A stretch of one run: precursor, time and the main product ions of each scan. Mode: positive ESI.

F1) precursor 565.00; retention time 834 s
Big peaks, >20%: m/z 81.070, 93.070, 95.086, 107.086, 109.101, 111.044, 277.216, 291.195, 295.226, 351.251

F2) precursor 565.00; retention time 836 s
Big peaks, >20%: m/z 81.070, 93.071, 95.086, 109.102, 119.085, 121.101, 277.216, 291.195, 295.227, 351.253

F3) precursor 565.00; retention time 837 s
Big peaks, >20%: m/z 81.070, 93.070, 95.086, 109.102, 111.044, 121.101, 277.217, 291.197, 295.227, 351.253

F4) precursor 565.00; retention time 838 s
Big peaks, >20%: m/z 81.070, 95.086, 101.024, 109.102, 121.101, 277.217, 291.196, 295.227, 351.253, 505.263

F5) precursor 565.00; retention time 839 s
Big peaks, >20%: m/z 95.086, 101.024, 109.102, 133.101, 277.217, 295.227, 351.253, 469.241, 487.251, 505.262

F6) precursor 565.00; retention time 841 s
Big peaks, >20%: m/z 95.086, 101.024, 265.114, 277.217, 295.228, 469.240, 470.243, 487.251, 505.262, 506.266

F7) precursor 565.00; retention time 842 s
Big peaks, >20%: m/z 95.086, 101.023, 109.101, 277.216, 295.226, 351.252, 469.239, 487.249, 505.260, 506.263

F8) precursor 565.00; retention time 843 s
Big peaks, >20%: m/z 81.070, 95.085, 109.101, 121.101, 277.216, 295.226, 351.251, 469.238, 487.250, 505.260

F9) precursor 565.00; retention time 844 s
Big peaks, >20%: m/z 81.070, 95.086, 109.101, 121.101, 133.101, 151.112, 277.217, 291.195, 295.227, 351.253

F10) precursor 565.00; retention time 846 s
Big peaks, >20%: m/z 81.070, 95.086, 109.102, 111.044, 121.102, 165.128, 277.217, 291.197, 295.227, 351.254

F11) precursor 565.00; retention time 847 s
Big peaks, >20%: m/z 81.071, 95.086, 109.102, 121.102, 165.128, 277.217, 291.198, 295.228, 351.254, 353.231

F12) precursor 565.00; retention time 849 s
Big peaks, >20%: m/z 81.070, 95.086, 109.101, 121.101, 165.127, 277.217, 291.196, 295.227, 351.253, 353.231

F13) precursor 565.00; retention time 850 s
Big peaks, >20%: m/z 81.071, 95.086, 109.101, 121.102, 165.127, 277.217, 291.196, 295.228, 351.254
Mid-size peaks, 5-20%: m/z 278.220

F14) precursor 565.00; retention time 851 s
Big peaks, >20%: m/z 81.070, 95.086, 109.101, 121.101, 165.127, 277.216, 278.219, 291.195, 295.227, 351.252

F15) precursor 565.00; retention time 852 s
Big peaks, >20%: m/z 81.070, 95.086, 109.101, 121.101, 133.101, 165.127, 277.216, 291.195, 295.227, 351.251

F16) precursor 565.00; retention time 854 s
Big peaks, >20%: m/z 81.070, 95.085, 109.101, 121.101, 165.127, 177.104, 277.215, 291.195, 295.226, 351.252

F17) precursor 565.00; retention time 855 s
Big peaks, >20%: m/z 81.070, 95.085, 109.101, 121.101, 133.101, 277.216, 278.219, 291.195, 295.226, 351.251

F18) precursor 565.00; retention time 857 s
Big peaks, >20%: m/z 81.070, 95.086, 109.101, 121.102, 133.101, 165.127, 277.216, 291.195, 295.227, 351.252

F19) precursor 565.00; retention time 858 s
Big peaks, >20%: m/z 81.070, 93.070, 95.086, 109.102, 121.102, 165.128, 277.217, 291.195, 295.227, 351.253

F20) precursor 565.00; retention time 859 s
Big peaks, >20%: m/z 81.070, 95.085, 109.101, 121.101, 177.103, 277.216, 278.219, 291.196, 295.226, 351.252

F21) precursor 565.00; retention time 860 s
Big peaks, >20%: m/z 81.070, 95.085, 107.086, 109.101, 121.101, 277.216, 291.195, 295.227, 351.253
Mid-size peaks, 5-20%: m/z 177.104

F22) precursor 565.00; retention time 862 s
Big peaks, >20%: m/z 81.070, 95.086, 109.101, 121.101, 133.101, 277.215, 291.195, 295.226, 351.252, 531.386

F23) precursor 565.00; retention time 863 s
Big peaks, >20%: m/z 81.070, 95.086, 109.101, 121.101, 133.085, 277.216, 291.195, 295.226, 351.252, 531.386

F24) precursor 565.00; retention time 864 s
Big peaks, >20%: m/z 89.060, 95.085, 109.101, 121.101, 133.086, 277.216, 291.195, 295.226, 351.252, 531.384

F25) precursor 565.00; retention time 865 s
Big peaks, >20%: m/z 81.070, 89.060, 95.086, 109.101, 121.101, 133.086, 277.216, 291.194, 295.226, 351.252

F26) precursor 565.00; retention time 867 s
Big peaks, >20%: m/z 81.070, 89.060, 95.086, 109.101, 121.102, 133.087, 277.217, 291.195, 295.228, 351.255

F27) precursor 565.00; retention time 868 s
Big peaks, >20%: m/z 81.070, 89.060, 95.086, 109.102, 133.087, 277.218, 291.197, 295.228, 351.254
Mid-size peaks, 5-20%: m/z 121.101

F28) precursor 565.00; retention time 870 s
Big peaks, >20%: m/z 89.060, 95.086, 109.102, 121.102, 133.087, 277.218, 278.221, 291.198, 295.228, 351.255

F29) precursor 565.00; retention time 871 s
Big peaks, >20%: m/z 89.061, 95.086, 109.102, 133.087, 177.107, 277.218, 291.197, 295.229, 351.255, 531.388

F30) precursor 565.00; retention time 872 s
Big peaks, >20%: m/z 89.060, 95.086, 109.102, 133.087, 277.217, 291.197, 295.228, 351.254, 531.388, 561.397

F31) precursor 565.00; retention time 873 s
Big peaks, >20%: m/z 89.060, 95.086, 109.102, 133.087, 277.217, 291.196, 295.227, 351.254, 531.388, 561.398

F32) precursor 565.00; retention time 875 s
Big peaks, >20%: m/z 89.060, 95.086, 133.087, 277.217, 291.197, 295.228, 351.254, 517.373, 531.387, 561.399

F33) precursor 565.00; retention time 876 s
Big peaks, >20%: m/z 89.060, 95.086, 133.087, 277.217, 291.196, 295.227, 351.253, 473.346, 517.372, 531.388

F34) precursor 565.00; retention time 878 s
Big peaks, >20%: m/z 89.060, 95.086, 133.087, 277.218, 291.196, 295.228, 351.254, 473.347, 487.362, 531.389

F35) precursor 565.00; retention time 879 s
Big peaks, >20%: m/z 89.060, 95.086, 121.102, 133.087, 277.218, 291.197, 295.228, 351.255, 487.364, 531.390

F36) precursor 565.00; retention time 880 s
Big peaks, >20%: m/z 89.061, 95.086, 133.087, 277.218, 278.221, 291.197, 295.229, 351.255, 487.364, 531.389

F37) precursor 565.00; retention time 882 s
Big peaks, >20%: m/z 89.060, 95.086, 133.087, 277.217, 291.196, 295.228, 351.254, 353.231, 487.363, 531.389

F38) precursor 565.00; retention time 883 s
Big peaks, >20%: m/z 89.061, 95.087, 133.087, 277.219, 295.229, 351.256, 353.232, 487.363, 531.390
Mid-size peaks, 5-20%: m/z 291.198

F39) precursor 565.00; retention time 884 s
Big peaks, >20%: m/z 89.061, 95.086, 133.087, 277.219, 278.222, 295.229, 351.254, 353.233, 487.365, 531.392

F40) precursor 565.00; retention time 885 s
Big peaks, >20%: m/z 89.061, 95.086, 109.102, 133.087, 165.128, 277.217, 295.228, 351.255, 353.231, 531.389

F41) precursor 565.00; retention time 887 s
Big peaks, >20%: m/z 89.061, 95.086, 133.087, 277.218, 278.221, 291.197, 295.229, 351.255, 487.364, 531.391

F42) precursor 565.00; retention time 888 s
Big peaks, >20%: m/z 89.060, 95.086, 133.087, 277.217, 291.196, 295.227, 351.253, 443.334, 487.362, 531.388

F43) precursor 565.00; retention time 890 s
Big peaks, >20%: m/z 89.060, 95.086, 133.087, 277.217, 295.228, 351.254, 443.335, 487.363, 531.389, 532.394

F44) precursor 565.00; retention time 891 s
Big peaks, >20%: m/z 89.060, 95.086, 109.101, 133.086, 277.217, 295.227, 351.253, 443.335, 487.361, 531.387

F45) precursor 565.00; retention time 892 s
Big peaks, >20%: m/z 89.060, 95.086, 133.087, 277.217, 291.197, 295.228, 351.254, 443.336, 487.363, 531.389

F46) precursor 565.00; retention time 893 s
Big peaks, >20%: m/z 89.060, 95.086, 133.087, 277.217, 291.196, 295.228, 351.253, 443.335, 487.362, 531.388

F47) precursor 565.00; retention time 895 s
Big peaks, >20%: m/z 89.060, 95.086, 133.087, 277.218, 291.197, 295.228, 351.255, 443.337, 487.364, 531.391

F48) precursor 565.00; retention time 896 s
Big peaks, >20%: m/z 89.060, 95.086, 133.087, 277.218, 291.197, 295.229, 351.255, 443.338, 487.362, 531.389

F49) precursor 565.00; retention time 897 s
Big peaks, >20%: m/z 89.060, 95.085, 133.086, 277.216, 291.194, 295.226, 351.252, 443.334, 487.359, 531.386

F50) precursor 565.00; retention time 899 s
Big peaks, >20%: m/z 89.060, 95.086, 133.086, 277.217, 291.196, 295.227, 351.252, 443.333, 487.360, 531.385

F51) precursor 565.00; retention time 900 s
Big peaks, >20%: m/z 89.060, 95.086, 133.086, 277.216, 278.220, 291.195, 295.227, 351.253, 487.361, 531.387

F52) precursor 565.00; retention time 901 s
Big peaks, >20%: m/z 89.061, 95.086, 111.045, 133.087, 277.218, 291.197, 295.228, 351.254, 487.363, 531.389

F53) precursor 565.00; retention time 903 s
Big peaks, >20%: m/z 89.060, 95.086, 277.217, 283.264, 295.228, 300.291, 351.254, 487.362, 531.389, 532.391

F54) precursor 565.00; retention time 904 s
Big peaks, >20%: m/z 95.086, 256.266, 277.218, 283.265, 295.229, 351.255, 443.337, 487.364, 531.391, 532.394

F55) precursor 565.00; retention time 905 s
Big peaks, >20%: m/z 256.265, 277.217, 283.264, 284.268, 295.228, 487.362, 512.506, 531.389
Mid-size peaks, 5-20%: m/z 257.268, 351.253

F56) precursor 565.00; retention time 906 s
Big peaks, >20%: m/z 95.086, 256.265, 277.217, 283.264, 295.228, 351.254, 443.337, 487.363, 512.507, 531.389

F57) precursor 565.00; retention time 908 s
Big peaks, >20%: m/z 95.086, 109.102, 256.265, 277.217, 283.264, 291.196, 295.228, 351.253, 443.336, 487.363

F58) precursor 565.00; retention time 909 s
Big peaks, >20%: m/z 119.086, 256.264, 277.217, 295.227, 351.253, 556.532
Mid-size peaks, 5-20%: m/z 95.086, 278.221, 291.197, 369.264

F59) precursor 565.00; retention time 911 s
Big peaks, >20%: m/z 95.086, 277.217, 278.221, 291.196, 295.228, 351.254, 369.264
Mid-size peaks, 5-20%: m/z 109.101, 119.086, 256.264

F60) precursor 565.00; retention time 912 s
Big peaks, >20%: m/z 95.086, 109.102, 147.117, 277.217, 291.196, 295.227, 337.024, 351.253, 393.087, 525.182

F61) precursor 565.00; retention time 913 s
Big peaks, >20%: m/z 147.117, 277.217, 295.227, 337.025, 351.254, 393.087, 469.118, 525.182, 526.185
Mid-size peaks, 5-20%: m/z 95.086

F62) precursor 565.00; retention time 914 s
Big peaks, >20%: m/z 95.086, 147.118, 277.218, 295.228, 337.026, 351.255, 393.089, 469.121, 525.183, 526.187

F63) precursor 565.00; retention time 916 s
Big peaks, >20%: m/z 95.086, 109.101, 239.093, 277.216, 278.220, 291.196, 295.227, 337.025, 351.254, 525.181

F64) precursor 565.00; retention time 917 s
Big peaks, >20%: m/z 95.086, 239.093, 277.217, 278.221, 291.196, 295.227, 351.253
Mid-size peaks, 5-20%: m/z 109.102, 121.101, 369.264

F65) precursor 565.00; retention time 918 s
Big peaks, >20%: m/z 95.086, 109.101, 239.093, 277.217, 278.220, 291.196, 295.227, 351.252
Mid-size peaks, 5-20%: m/z 81.070, 121.101

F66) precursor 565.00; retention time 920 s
Big peaks, >20%: m/z 95.086, 109.102, 239.094, 277.217, 291.196, 295.228, 351.254
Mid-size peaks, 5-20%: m/z 121.101, 177.103, 278.220

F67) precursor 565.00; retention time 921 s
Big peaks, >20%: m/z 95.086, 109.101, 121.102, 239.094, 277.217, 278.220, 291.196, 295.227, 351.253
Mid-size peaks, 5-20%: m/z 81.070

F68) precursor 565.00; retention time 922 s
Big peaks, >20%: m/z 95.086, 109.102, 277.217, 291.196, 295.228, 351.254
Mid-size peaks, 5-20%: m/z 81.070, 121.102, 239.094, 278.221

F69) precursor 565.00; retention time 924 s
Big peaks, >20%: m/z 95.086, 109.101, 121.102, 277.217, 291.197, 295.228, 351.253
Mid-size peaks, 5-20%: m/z 81.070, 278.220, 369.264

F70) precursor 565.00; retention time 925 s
Big peaks, >20%: m/z 95.086, 109.102, 277.218, 291.197, 295.228, 300.291, 311.295, 351.254
Mid-size peaks, 5-20%: m/z 81.070, 278.220

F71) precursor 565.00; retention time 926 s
Big peaks, >20%: m/z 95.086, 277.217, 291.196, 295.227, 300.291, 311.295, 312.298, 351.253
Mid-size peaks, 5-20%: m/z 109.101, 278.221

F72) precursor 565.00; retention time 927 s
Big peaks, >20%: m/z 95.086, 109.101, 256.264, 277.216, 291.195, 295.227, 300.290, 311.295, 312.298, 351.252

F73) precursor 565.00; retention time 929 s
Big peaks, >20%: m/z 256.265, 277.217, 295.227, 311.295, 312.299, 540.538
Mid-size peaks, 5-20%: m/z 102.092, 257.268, 351.253, 541.541

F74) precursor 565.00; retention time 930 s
Big peaks, >20%: m/z 95.086, 109.101, 256.263, 277.216, 278.219, 291.195, 295.226, 311.293, 351.252, 540.534

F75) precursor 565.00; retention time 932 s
Big peaks, >20%: m/z 95.085, 109.101, 256.263, 277.216, 278.219, 291.195, 295.226, 311.294, 335.219, 351.252

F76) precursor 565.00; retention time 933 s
Big peaks, >20%: m/z 95.086, 109.101, 256.263, 277.216, 278.219, 291.194, 295.226, 335.218, 351.251
Mid-size peaks, 5-20%: m/z 239.092

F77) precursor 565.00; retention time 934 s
Big peaks, >20%: m/z 95.086, 109.101, 277.216, 278.219, 291.196, 295.226, 335.219, 351.253
Mid-size peaks, 5-20%: m/z 121.101, 239.093

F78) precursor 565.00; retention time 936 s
Big peaks, >20%: m/z 95.086, 121.101, 277.217, 291.196, 295.227, 335.220, 351.253
Mid-size peaks, 5-20%: m/z 109.101, 278.220, 369.263

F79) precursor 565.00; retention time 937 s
Big peaks, >20%: m/z 95.086, 277.216, 295.227, 335.219, 351.253
Mid-size peaks, 5-20%: m/z 109.101, 165.127, 278.220, 291.196, 369.263

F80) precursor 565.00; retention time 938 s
Big peaks, >20%: m/z 95.086, 277.217, 295.227, 335.219, 351.253
Mid-size peaks, 5-20%: m/z 109.101, 121.101, 278.219, 291.196, 369.263

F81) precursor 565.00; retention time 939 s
Big peaks, >20%: m/z 95.086, 277.217, 278.220, 295.227, 335.219, 351.252
Mid-size peaks, 5-20%: m/z 109.102, 291.195, 353.230, 369.264

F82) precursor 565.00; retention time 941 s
Big peaks, >20%: m/z 95.086, 277.216, 278.219, 291.195, 295.227, 335.218, 351.252, 559.418
Mid-size peaks, 5-20%: m/z 239.092, 353.228

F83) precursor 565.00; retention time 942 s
Big peaks, >20%: m/z 95.086, 239.093, 277.216, 278.220, 295.227, 335.219, 351.254, 559.417
Mid-size peaks, 5-20%: m/z 109.102, 291.196

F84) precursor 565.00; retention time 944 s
Big peaks, >20%: m/z 95.086, 239.093, 277.216, 291.196, 295.227, 335.219, 351.253, 369.264, 559.417
Mid-size peaks, 5-20%: m/z 278.219

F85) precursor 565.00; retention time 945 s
Big peaks, >20%: m/z 95.086, 239.093, 277.216, 291.194, 295.226, 335.219, 351.252, 559.417
Mid-size peaks, 5-20%: m/z 278.219, 369.262

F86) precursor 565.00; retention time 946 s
Big peaks, >20%: m/z 270.315, 277.216, 295.226, 335.219, 351.253, 494.566, 495.569
Mid-size peaks, 5-20%: m/z 95.086, 239.093, 241.152

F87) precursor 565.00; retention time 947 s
Big peaks, >20%: m/z 241.154, 270.315, 277.216, 295.226, 351.252, 494.566, 495.569
Mid-size peaks, 5-20%: m/z 95.086, 239.092, 335.219

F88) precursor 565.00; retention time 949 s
Big peaks, >20%: m/z 95.086, 223.145, 239.093, 241.154, 277.217, 295.227, 335.219, 351.252, 494.566, 549.165

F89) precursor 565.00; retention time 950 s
Big peaks, >20%: m/z 241.154, 277.216, 295.226, 549.164
Mid-size peaks, 5-20%: m/z 181.097, 206.141, 223.143, 242.158, 351.252, 559.417

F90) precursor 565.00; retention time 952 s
Big peaks, >20%: m/z 241.154, 277.215, 283.262, 295.226, 351.251, 549.164
Mid-size peaks, 5-20%: m/z 206.140, 223.143, 242.157, 559.417

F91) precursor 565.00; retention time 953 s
Big peaks, >20%: m/z 241.155, 277.216, 278.220, 295.227, 351.252, 353.230, 545.402, 559.417
Mid-size peaks, 5-20%: m/z 95.086, 283.263

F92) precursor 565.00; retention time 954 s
Big peaks, >20%: m/z 95.086, 241.155, 277.217, 278.220, 295.227, 351.253, 353.230, 515.392, 545.403, 559.420

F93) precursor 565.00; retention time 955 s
Big peaks, >20%: m/z 89.060, 241.156, 277.218, 278.221, 295.228, 351.254, 353.231, 501.378, 515.393, 545.403

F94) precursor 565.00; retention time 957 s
Big peaks, >20%: m/z 95.086, 241.154, 277.216, 295.227, 351.252, 353.230, 457.350, 501.376, 515.391
Mid-size peaks, 5-20%: m/z 369.264

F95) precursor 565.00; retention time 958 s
Big peaks, >20%: m/z 95.085, 241.152, 277.213, 295.224, 351.249, 353.226, 457.345, 515.385
Mid-size peaks, 5-20%: m/z 335.215, 369.258

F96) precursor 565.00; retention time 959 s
Big peaks, >20%: m/z 95.085, 241.152, 277.214, 278.217, 295.224, 351.249, 353.227, 515.387
Mid-size peaks, 5-20%: m/z 355.068, 369.260

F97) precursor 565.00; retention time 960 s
Big peaks, >20%: m/z 95.084, 241.151, 277.213, 295.223, 351.248, 353.225, 369.260, 515.384
Mid-size peaks, 5-20%: m/z 278.216, 291.191

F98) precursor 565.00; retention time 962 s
Big peaks, >20%: m/z 241.152, 277.214, 295.224, 351.249, 353.227, 355.067, 369.259, 508.576, 515.384, 559.411

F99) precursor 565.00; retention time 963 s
Big peaks, >20%: m/z 277.216, 295.227, 351.253, 522.597, 523.600
Mid-size peaks, 5-20%: m/z 241.153, 270.315, 297.279, 298.346, 559.418

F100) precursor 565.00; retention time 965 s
Big peaks, >20%: m/z 522.599, 523.602
Mid-size peaks, 5-20%: m/z 270.317, 277.217, 295.228, 297.279, 298.347, 351.253, 524.605
Small peaks, <5%: m/z 353.231

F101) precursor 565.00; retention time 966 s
Big peaks, >20%: m/z 277.218, 522.600, 523.603
Mid-size peaks, 5-20%: m/z 95.086, 270.317, 295.229, 297.279, 298.349, 351.255, 524.606

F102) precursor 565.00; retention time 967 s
Big peaks, >20%: m/z 277.217, 295.228, 522.599, 523.603
Mid-size peaks, 5-20%: m/z 270.317, 298.348, 351.254, 471.368, 515.393, 524.605

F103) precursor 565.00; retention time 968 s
Big peaks, >20%: m/z 277.218, 295.228, 351.254, 522.600, 523.603
Mid-size peaks, 5-20%: m/z 95.086, 283.265, 335.221, 355.072, 471.367

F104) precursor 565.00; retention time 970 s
Big peaks, >20%: m/z 95.086, 277.219, 283.265, 295.229, 311.298, 335.224, 351.255, 355.073, 471.369, 522.602

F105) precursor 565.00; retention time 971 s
Big peaks, >20%: m/z 95.087, 277.219, 283.266, 295.230, 335.222, 351.256, 353.233, 355.073, 471.371, 522.603

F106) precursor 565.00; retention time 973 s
Big peaks, >20%: m/z 95.086, 277.216, 283.264, 295.226, 335.219, 351.252, 353.229, 355.070, 447.346, 471.367

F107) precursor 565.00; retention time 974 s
Big peaks, >20%: m/z 277.216, 283.263, 295.226, 335.219, 351.252, 353.229, 355.069, 447.344, 463.336, 471.365

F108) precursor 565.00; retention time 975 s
Big peaks, >20%: m/z 95.086, 109.101, 277.216, 283.263, 295.226, 335.219, 351.252, 355.070, 447.345, 463.339

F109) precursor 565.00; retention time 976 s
Big peaks, >20%: m/z 95.086, 277.216, 278.219, 283.263, 295.226, 335.218, 351.253, 355.069, 369.263, 447.344

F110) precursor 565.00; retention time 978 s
Big peaks, >20%: m/z 89.059, 277.216, 278.219, 295.226, 309.278, 351.252, 353.229, 355.068, 369.263, 447.344

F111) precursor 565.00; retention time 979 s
Big peaks, >20%: m/z 277.215, 295.227, 309.278, 335.218, 351.251, 353.228, 355.069, 369.262, 447.343, 463.339

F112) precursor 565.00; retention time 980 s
Big peaks, >20%: m/z 277.215, 295.226, 309.278, 335.219, 351.252, 353.229, 355.069, 369.262, 447.344, 463.339

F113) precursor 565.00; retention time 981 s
Big peaks, >20%: m/z 277.217, 295.227, 309.279, 325.310, 351.253, 353.231, 355.070, 447.346, 550.628, 551.632

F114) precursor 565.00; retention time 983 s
Big peaks, >20%: m/z 277.216, 550.628, 551.630
Mid-size peaks, 5-20%: m/z 295.226, 297.277, 298.346, 325.309, 351.251, 355.068, 552.633

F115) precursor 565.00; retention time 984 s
Big peaks, >20%: m/z 277.216, 295.226, 550.628, 551.631
Mid-size peaks, 5-20%: m/z 297.278, 298.346, 325.309, 351.252, 355.069, 552.633

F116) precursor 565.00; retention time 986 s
Big peaks, >20%: m/z 277.216, 295.226, 351.252, 550.628, 551.630
Mid-size peaks, 5-20%: m/z 298.346, 325.309, 353.228, 355.069, 529.406

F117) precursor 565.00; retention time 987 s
Big peaks, >20%: m/z 277.216, 295.227, 529.408, 550.629, 551.632
Mid-size peaks, 5-20%: m/z 89.060, 298.347, 351.253, 353.229, 355.069

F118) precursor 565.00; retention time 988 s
Big peaks, >20%: m/z 277.215, 295.226, 351.253, 529.406, 550.628, 551.631
Mid-size peaks, 5-20%: m/z 89.060, 298.347, 353.229, 355.069

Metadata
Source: Actinobacteria
Mass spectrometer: Xevo G2 Q-Tof
Study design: Marine actinobacteria isolate A07A1 was obtained from marine biota and examined for antibiofilm activity.
Method: Xevo G2 Q-Tof
Study: A07A1 Actinobacteria as Antibiofilm
Tags: Phosphorylation
